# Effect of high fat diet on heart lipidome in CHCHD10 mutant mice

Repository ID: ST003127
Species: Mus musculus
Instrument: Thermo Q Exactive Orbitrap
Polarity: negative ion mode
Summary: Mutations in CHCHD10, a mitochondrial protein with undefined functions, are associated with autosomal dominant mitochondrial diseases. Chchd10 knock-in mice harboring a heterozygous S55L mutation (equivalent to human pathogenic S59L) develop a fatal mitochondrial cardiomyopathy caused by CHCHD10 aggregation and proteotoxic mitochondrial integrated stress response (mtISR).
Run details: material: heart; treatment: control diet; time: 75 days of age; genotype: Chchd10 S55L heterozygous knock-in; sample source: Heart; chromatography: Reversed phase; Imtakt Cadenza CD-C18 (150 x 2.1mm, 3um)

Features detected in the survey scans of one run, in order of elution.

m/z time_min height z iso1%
1101.7344 21.57 9.1e4 1 94
734.6313 21.57 6.2e4 - -
1275.1536 21.57 6.2e4 - -
970.7929 21.57 5.0e4 - -
622.5786 21.59 2.8e5 1 52
885.7080 21.59 2.6e5 1 62
841.5703 21.59 1.1e5 - -
905.6602 21.59 9.0e4 1 51
930.7608 21.59 8.6e4 1 35
879.6465 21.59 8.0e4 - -
956.6586 21.59 7.9e4 1 53
1118.7267 21.59 6.8e4 1 86
612.5500 21.59 4.5e4 - -
754.4815 21.59 4.3e4 - -
863.6598 21.61 2.4e5 - -
938.6864 21.61 1.9e5 1 69
1008.7395 21.61 1.7e5 1 33
824.5803 21.61 1.3e5 1 56
779.5689 21.61 1.2e5 - -
743.4475 21.61 1.2e5 1 42
720.3712 21.61 9.6e4 - -
779.4247 21.61 7.6e4 - -
798.5642 21.61 7.4e4 1 55
781.4232 21.61 6.4e4 - -
944.7734 21.61 5.6e4 - -
815.5549 21.61 5.6e4 - -
953.6981 21.61 4.7e4 - -
818.6288 21.61 4.6e4 - -
878.6429 21.61 4.5e4 - -
618.5813 21.63 3.7e5 1 53
847.6924 21.63 3.4e5 1 52
872.6398 21.63 3.3e5 1 70
874.7006 21.63 2.4e5 1 55
763.5069 21.63 1.1e5 1 43
784.6237 21.63 8.7e4 1 47
1467.9800 21.63 4.9e4 - -
753.4787 21.63 4.8e4 - -
759.5137 21.63 4.7e4 - -
805.6702 21.65 1.3e5 1 48
936.6421 21.65 9.4e4 - -
912.7684 21.65 6.5e4 - -
1479.2813 21.65 5.2e4 - -
1084.7676 21.65 5.1e4 - -
696.6165 21.65 5.0e4 - -
1028.6311 21.65 4.5e4 - -
600.5332 21.65 4.2e4 - -
799.6649 21.67 4.7e5 1 54
1007.7335 21.67 2.4e5 - -
911.6626 21.67 2.1e5 1 36
910.6619 21.67 1.9e5 - -
1063.6561 21.67 1.8e5 1 55
1000.7710 21.67 1.6e5 1 52
1004.6194 21.67 9.5e4 1 75
686.5781 21.67 7.1e4 1 64
891.6858 21.67 6.3e4 1 83
1131.6430 21.67 5.7e4 1 43
826.5946 21.67 5.6e4 1 46
1019.6183 21.67 5.2e4 1 60
1139.8771 21.67 4.7e4 - -
865.6772 21.67 4.6e4 - -
706.9396 21.67 4.3e4 - -
917.6514 21.69 3.4e5 1 53
1012.6572 21.69 2.9e5 1 55
749.5892 21.69 2.1e5 1 66
943.6531 21.69 1.8e5 - -
832.6467 21.69 1.7e5 1 77
989.6510 21.69 1.4e5 1 56
1080.6433 21.69 1.2e5 1 50
1046.6331 21.69 1.0e5 1 79
1147.7814 21.69 9.6e4 1 65
1011.6399 21.69 7.9e4 - -
1072.7609 21.69 6.9e4 - -
214.9258 21.69 6.7e4 - -
812.6160 21.69 6.3e4 1 59
1057.6381 21.69 6.2e4 1 86
960.6436 21.69 5.9e4 - -
1007.6235 21.69 4.4e4 1 95
758.6086 21.71 4.4e5 - -
961.6597 21.71 3.2e5 1 53
934.6409 21.71 2.2e5 1 42
1029.6479 21.71 1.1e5 1 66
1083.7656 21.71 6.9e4 - -
973.6728 21.71 6.8e4 1 57
1068.7584 21.71 5.0e4 1 88
1125.8632 21.71 4.8e4 1 65
937.6445 21.71 4.5e4 - -
1148.6346 21.71 4.4e4 - -
985.6383 21.72 1.3e5 1 56
1002.6286 21.72 9.5e4 1 47
760.6152 21.72 6.3e4 - -
1053.6276 21.72 5.9e4 1 39
1097.6341 21.74 5.1e4 1 55
914.6882 21.76 4.4e5 1 62
931.6796 21.78 6.0e4 1 56
982.6749 21.78 4.8e4 1 74
710.6326 21.80 3.8e5 1 47
727.6222 21.80 3.5e5 1 51
700.6029 21.80 1.4e5 - -
872.6853 21.80 8.9e4 1 49
832.6665 21.80 7.5e4 - -
